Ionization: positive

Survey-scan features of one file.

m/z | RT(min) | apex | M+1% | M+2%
113.968 | 4.02 | 3.7e1 | - | -
583.162 | 4.02 | 6.1e0 | - | -
130.970 | 4.04 | 7.4e1 | - | -
139.020 | 4.04 | 1.2e1 | - | -
437.202 | 4.04 | 7.3e0 | - | -
727.200 | 4.08 | 9.0e1 | - | -
112.023 | 4.08 | 2.0e1 | - | -
111.981 | 4.12 | 1.6e1 | - | -
112.016 | 4.13 | 2.3e1 | - | -
621.247 | 4.13 | 1.1e1 | - | -
113.969 | 4.14 | 3.2e1 | - | -
596.177 | 4.14 | 7.1e0 | - | -
1182.215 | 4.17 | 9.0e1 | - | -
330.551 | 4.17 | 6.2e1 | - | -
1152.250 | 4.17 | 5.5e1 | - | -
757.209 | 4.22 | 2.4e1 | - | -
101.050 | 4.22 | 8.1e0 | - | -
130.970 | 4.23 | 7.9e1 | - | -
113.963 | 4.23 | 3.1e1 | - | -
112.012 | 4.23 | 2.0e1 | - | -
111.026 | 4.25 | 6.7e1 | - | -
158.003 | 4.25 | 3.3e1 | - | -
236.935 | 4.25 | 1.3e1 | - | -
111.021 | 4.25 | 6.1e1 | - | -
156.980 | 4.28 | 6.5e0 | - | -
648.598 | 4.29 | 3.3e1 | - | -
594.426 | 4.30 | 3.8e1 | - | -
113.966 | 4.35 | 3.4e1 | - | -
139.022 | 4.35 | 1.7e1 | - | -
186.961 | 4.36 | 6.0e1 | - | -
149.947 | 4.37 | 8.1e0 | - | -
101.049 | 4.38 | 1.4e1 | - | -
117.946 | 4.38 | 9.7e0 | - | -
407.053 | 4.39 | 1.7e1 | - | -
841.123 | 4.42 | 3.3e1 | - | -
611.175 | 4.42 | 2.7e1 | - | -
652.157 | 4.42 | 2.1e1 | - | -
801.140 | 4.42 | 1.9e1 | - | -
139.032 | 4.42 | 1.4e1 | - | -
169.977 | 4.46 | 1.8e1 | - | -
